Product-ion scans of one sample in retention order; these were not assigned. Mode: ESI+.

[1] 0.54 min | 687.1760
mz:127.041, h:7
mz:145.050, h:6
mz:163.060, h:5
mz:182.077, h:3
mz:264.078, h:13
mz:273.077, h:4
mz:277.004, h:4
mz:345.101, h:7
mz:354.113, h:13
mz:355.106, h:5
mz:435.137, h:13
mz:435.170, h:5
mz:516.162, h:7
mz:687.176, h:100

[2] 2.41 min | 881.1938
mz:247.060, h:21
mz:289.071, h:9
mz:407.038, h:11
mz:409.056, h:8
mz:531.093, h:11
mz:541.080, h:10
mz:559.087, h:66
mz:560.091, h:8
mz:571.088, h:12
mz:589.098, h:8
mz:693.124, h:14
mz:711.135, h:100
mz:712.140, h:15
mz:729.146, h:20

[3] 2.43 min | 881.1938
mz:247.063, h:28
mz:289.067, h:9
mz:407.042, h:13
mz:438.053, h:9
mz:439.062, h:9
mz:531.093, h:23
mz:541.068, h:14
mz:549.100, h:11
mz:559.088, h:57
mz:589.088, h:10
mz:693.120, h:13
mz:711.134, h:100
mz:712.134, h:20
mz:729.144, h:38

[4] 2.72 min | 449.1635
mz:287.056, h:100
mz:288.059, h:8
mz:347.096, h:11
mz:449.164, h:14

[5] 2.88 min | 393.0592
mz:81.069, h:24
mz:123.045, h:58
mz:163.041, h:17
mz:175.075, h:100
mz:181.028, h:25
mz:203.055, h:20
mz:211.044, h:26
mz:217.032, h:17
mz:229.044, h:21
mz:231.043, h:18
mz:241.032, h:22
mz:287.023, h:19
mz:329.116, h:19
mz:331.158, h:36

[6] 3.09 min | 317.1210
mz:41.038, h:6
mz:123.044, h:31
mz:127.038, h:7
mz:137.023, h:9
mz:147.044, h:12
mz:155.069, h:85
mz:165.054, h:100
mz:166.059, h:8
mz:177.054, h:6
mz:185.042, h:56
mz:201.109, h:6
mz:203.053, h:32
mz:207.064, h:16
mz:317.122, h:97

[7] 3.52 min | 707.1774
mz:231.021, h:3
mz:255.064, h:4
mz:280.096, h:3
mz:315.051, h:5
mz:323.057, h:5
mz:407.072, h:3
mz:417.097, h:18
mz:460.066, h:3
mz:497.017, h:4
mz:538.216, h:6
mz:538.720, h:13
mz:539.225, h:4
mz:566.175, h:4
mz:707.175, h:100

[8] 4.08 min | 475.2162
mz:185.043, h:8
mz:311.073, h:3
mz:313.069, h:22
mz:314.072, h:3
mz:329.157, h:2
mz:475.216, h:100

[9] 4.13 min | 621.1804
mz:89.108, h:4
mz:139.039, h:3
mz:184.049, h:3
mz:318.094, h:2
mz:329.085, h:2
mz:331.064, h:3
mz:347.098, h:7
mz:375.080, h:2
mz:411.192, h:3
mz:470.744, h:2
mz:477.051, h:3
mz:515.214, h:2
mz:575.238, h:4
mz:621.177, h:100

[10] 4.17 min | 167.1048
mz:40.970, h:15
mz:55.052, h:7
mz:79.054, h:12
mz:83.998, h:4
mz:84.960, h:100
mz:93.070, h:3
mz:95.085, h:4
mz:111.022, h:5
mz:128.960, h:4

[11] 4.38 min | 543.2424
mz:124.991, h:1
mz:223.026, h:1
mz:295.190, h:1
mz:304.058, h:1
mz:325.031, h:1
mz:332.122, h:1
mz:335.096, h:2
mz:336.100, h:1
mz:341.000, h:2
mz:341.123, h:1
mz:499.245, h:1
mz:513.228, h:2
mz:525.220, h:1
mz:543.242, h:100

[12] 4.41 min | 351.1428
mz:99.044, h:30
mz:107.049, h:100
mz:123.082, h:23
mz:127.038, h:13
mz:152.043, h:16
mz:182.885, h:11
mz:213.015, h:28
mz:235.023, h:16
mz:247.130, h:22
mz:254.870, h:29
mz:315.154, h:12
mz:316.226, h:16
mz:319.055, h:89
mz:351.143, h:40

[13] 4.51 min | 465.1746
mz:61.029, h:3
mz:166.132, h:3
mz:303.050, h:88
mz:319.113, h:5
mz:331.100, h:3
mz:333.061, h:21
mz:348.142, h:3
mz:465.173, h:100

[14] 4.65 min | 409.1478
mz:120.083, h:5
mz:145.060, h:4
mz:157.010, h:4
mz:185.043, h:51
mz:247.095, h:100
mz:257.044, h:8
mz:276.163, h:4
mz:282.849, h:10
mz:409.147, h:54

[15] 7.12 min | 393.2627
mz:81.069, h:14
mz:99.041, h:27
mz:109.102, h:16
mz:147.106, h:7
mz:161.136, h:18
mz:183.120, h:15
mz:221.135, h:10
mz:271.146, h:8
mz:279.223, h:13
mz:286.952, h:9
mz:318.241, h:7
mz:333.133, h:28
mz:334.128, h:21
mz:393.264, h:100

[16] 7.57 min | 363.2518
mz:43.019, h:37
mz:67.054, h:24
mz:81.069, h:32
mz:97.100, h:32
mz:119.084, h:25
mz:121.103, h:22
mz:132.090, h:22
mz:159.114, h:24
mz:201.021, h:25
mz:221.198, h:28
mz:230.125, h:20
mz:234.148, h:24
mz:302.228, h:26
mz:363.247, h:100

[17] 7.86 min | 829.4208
mz:184.073, h:30
mz:309.130, h:11
mz:351.177, h:11
mz:381.152, h:11
mz:393.225, h:12
mz:437.216, h:12
mz:465.246, h:12
mz:523.288, h:19
mz:551.283, h:41
mz:567.278, h:48
mz:595.306, h:16
mz:641.317, h:21
mz:713.334, h:16
mz:829.419, h:100

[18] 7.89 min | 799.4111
mz:197.079, h:15
mz:354.128, h:14
mz:379.211, h:31
mz:423.202, h:48
mz:482.209, h:13
mz:507.295, h:32
mz:565.298, h:28
mz:567.314, h:19
mz:595.308, h:77
mz:611.304, h:100
mz:612.306, h:14
mz:637.316, h:30
mz:683.325, h:25
mz:799.411, h:83

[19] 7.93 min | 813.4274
mz:309.131, h:12
mz:368.145, h:17
mz:393.225, h:22
mz:437.216, h:62
mz:496.228, h:20
mz:509.237, h:14
mz:521.309, h:16
mz:579.315, h:18
mz:580.323, h:12
mz:581.331, h:24
mz:609.326, h:62
mz:625.321, h:93
mz:697.341, h:17
mz:813.425, h:100

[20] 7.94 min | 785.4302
mz:393.227, h:24
mz:409.220, h:51
mz:438.222, h:38
mz:468.230, h:20
mz:481.240, h:29
mz:493.316, h:24
mz:551.318, h:40
mz:553.331, h:53
mz:581.328, h:60
mz:597.326, h:100
mz:623.341, h:18
mz:669.347, h:27
mz:695.434, h:25
mz:785.430, h:81

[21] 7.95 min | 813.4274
mz:211.092, h:14
mz:309.132, h:18
mz:368.146, h:17
mz:393.226, h:24
mz:437.216, h:61
mz:496.228, h:14
mz:509.235, h:14
mz:521.307, h:24
mz:579.314, h:19
mz:581.328, h:19
mz:609.323, h:40
mz:625.320, h:71
mz:697.338, h:14
mz:813.423, h:100

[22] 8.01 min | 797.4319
mz:309.133, h:17
mz:368.144, h:17
mz:377.233, h:13
mz:393.225, h:27
mz:421.221, h:47
mz:437.217, h:13
mz:452.240, h:31
mz:563.321, h:24
mz:565.336, h:25
mz:593.331, h:67
mz:609.326, h:100
mz:610.328, h:18
mz:681.344, h:20
mz:797.432, h:77

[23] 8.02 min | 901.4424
mz:70.035, h:10
mz:211.092, h:16
mz:295.115, h:10
mz:309.128, h:14
mz:393.224, h:17
mz:437.216, h:39
mz:452.242, h:13
mz:479.223, h:15
mz:509.229, h:15
mz:563.320, h:40
mz:609.323, h:19
mz:625.319, h:10
mz:706.614, h:15
mz:901.443, h:100

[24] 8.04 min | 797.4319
mz:181.047, h:14
mz:265.141, h:11
mz:309.130, h:14
mz:368.143, h:18
mz:393.224, h:17
mz:421.220, h:23
mz:437.216, h:13
mz:452.237, h:34
mz:521.309, h:11
mz:565.336, h:28
mz:593.332, h:49
mz:609.325, h:100
mz:610.329, h:9
mz:797.428, h:76

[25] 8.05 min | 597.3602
mz:138.029, h:31
mz:198.051, h:27
mz:211.095, h:32
mz:223.131, h:14
mz:266.111, h:11
mz:267.121, h:50
mz:326.134, h:47
mz:339.141, h:24
mz:409.220, h:21
mz:410.226, h:12
mz:411.236, h:16
mz:439.230, h:100
mz:455.225, h:42
mz:551.357, h:18

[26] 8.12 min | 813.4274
mz:211.096, h:16
mz:309.132, h:16
mz:368.145, h:23
mz:381.153, h:15
mz:393.225, h:30
mz:437.217, h:68
mz:496.227, h:15
mz:521.309, h:19
mz:579.315, h:32
mz:580.322, h:16
mz:581.329, h:24
mz:609.325, h:74
mz:625.320, h:71
mz:813.425, h:100

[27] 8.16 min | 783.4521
mz:393.227, h:33
mz:437.215, h:21
mz:453.211, h:27
mz:465.248, h:36
mz:512.223, h:20
mz:523.289, h:39
mz:551.282, h:83
mz:567.278, h:92
mz:568.283, h:20
mz:595.309, h:23
mz:625.321, h:71
mz:626.320, h:20
mz:663.407, h:43
mz:783.454, h:100

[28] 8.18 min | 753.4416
mz:354.129, h:15
mz:368.147, h:11
mz:379.209, h:14
mz:393.223, h:16
mz:423.200, h:55
mz:482.213, h:42
mz:495.221, h:18
mz:507.293, h:22
mz:566.305, h:34
mz:567.315, h:29
mz:595.310, h:100
mz:611.305, h:59
mz:707.431, h:26
mz:753.440, h:28

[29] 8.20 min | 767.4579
mz:309.131, h:11
mz:368.144, h:19
mz:393.225, h:21
mz:437.215, h:42
mz:452.238, h:15
mz:496.228, h:30
mz:509.238, h:13
mz:521.310, h:31
mz:580.322, h:22
mz:609.325, h:100
mz:610.329, h:13
mz:625.321, h:61
mz:721.449, h:15
mz:767.454, h:32

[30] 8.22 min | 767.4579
mz:309.130, h:15
mz:368.144, h:29
mz:393.225, h:24
mz:437.215, h:60
mz:452.238, h:19
mz:496.229, h:44
mz:521.309, h:39
mz:565.299, h:16
mz:580.322, h:28
mz:581.331, h:21
mz:609.325, h:100
mz:625.320, h:63
mz:721.449, h:28
mz:767.454, h:47

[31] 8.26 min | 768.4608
mz:368.146, h:37
mz:393.228, h:23
mz:437.217, h:30
mz:438.222, h:55
mz:452.240, h:26
mz:497.236, h:23
mz:521.311, h:33
mz:580.320, h:32
mz:581.326, h:50
mz:582.331, h:25
mz:610.330, h:100
mz:626.320, h:66
mz:722.453, h:26
mz:768.458, h:60

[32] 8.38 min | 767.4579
mz:181.047, h:20
mz:368.147, h:28
mz:393.225, h:27
mz:437.216, h:55
mz:452.241, h:22
mz:496.230, h:39
mz:521.310, h:29
mz:580.323, h:35
mz:581.331, h:17
mz:609.326, h:100
mz:625.321, h:95
mz:626.324, h:18
mz:721.452, h:35
mz:767.459, h:43

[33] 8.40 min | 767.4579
mz:368.143, h:23
mz:393.226, h:36
mz:437.216, h:81
mz:496.231, h:43
mz:509.237, h:16
mz:521.309, h:47
mz:565.298, h:23
mz:580.321, h:32
mz:581.330, h:30
mz:609.325, h:100
mz:610.329, h:24
mz:625.321, h:63
mz:721.449, h:16
mz:767.456, h:70

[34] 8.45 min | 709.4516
mz:67.055, h:4
mz:123.114, h:4
mz:153.053, h:3
mz:379.192, h:4
mz:547.392, h:4
mz:606.411, h:3
mz:609.321, h:4
mz:621.398, h:3
mz:635.411, h:100
mz:636.417, h:12
mz:663.444, h:5
mz:691.441, h:5
mz:709.451, h:93

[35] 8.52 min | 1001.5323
mz:369.147, h:19
mz:381.155, h:12
mz:393.224, h:19
mz:421.219, h:16
mz:452.234, h:15
mz:479.226, h:19
mz:535.326, h:12
mz:563.319, h:35
mz:564.320, h:12
mz:593.329, h:13
mz:605.330, h:13
mz:609.330, h:12
mz:625.318, h:12
mz:1001.528, h:100

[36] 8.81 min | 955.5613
mz:181.048, h:15
mz:240.060, h:13
mz:265.141, h:15
mz:309.131, h:26
mz:368.145, h:13
mz:393.225, h:29
mz:437.215, h:20
mz:465.248, h:14
mz:479.227, h:17
mz:563.320, h:43
mz:581.329, h:22
mz:609.324, h:37
mz:625.319, h:17
mz:955.559, h:100

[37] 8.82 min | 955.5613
mz:181.048, h:15
mz:309.131, h:20
mz:368.147, h:14
mz:381.154, h:18
mz:393.226, h:26
mz:437.216, h:21
mz:451.230, h:12
mz:452.240, h:19
mz:465.247, h:12
mz:479.225, h:19
mz:563.319, h:32
mz:609.326, h:27
mz:625.319, h:14
mz:955.560, h:100

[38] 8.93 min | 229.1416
mz:43.056, h:1
mz:44.061, h:2
mz:59.070, h:16
mz:62.058, h:6
mz:71.072, h:3
mz:100.076, h:6
mz:107.062, h:4
mz:186.103, h:6
mz:197.075, h:6
mz:212.067, h:6
mz:229.141, h:100

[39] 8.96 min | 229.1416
mz:45.045, h:7
mz:58.067, h:5
mz:85.062, h:8
mz:102.956, h:9
mz:109.100, h:14
mz:117.149, h:11
mz:130.160, h:15
mz:150.091, h:7
mz:184.171, h:8
mz:185.059, h:7
mz:212.067, h:10
mz:229.141, h:100

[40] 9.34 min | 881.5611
mz:240.063, h:11
mz:368.146, h:14
mz:461.362, h:13
mz:505.350, h:40
mz:564.363, h:22
mz:647.449, h:26
mz:648.455, h:12
mz:649.463, h:25
mz:677.459, h:49
mz:693.454, h:90
mz:694.459, h:16
mz:719.470, h:17
mz:765.474, h:21
mz:881.560, h:100

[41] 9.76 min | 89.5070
mz:55.935, h:14
mz:72.937, h:11
mz:81.938, h:100

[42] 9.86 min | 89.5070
mz:55.935, h:14
mz:72.937, h:16
mz:81.938, h:100

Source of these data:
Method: positive ESI, C18, iterative data-dependent MS/MS, collision energy 20 eV
Run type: pooled QC
Dataset: Apple Fruit Methanolic Extraction of Metabolites - Data Dependent LC-MSMS
MassIVE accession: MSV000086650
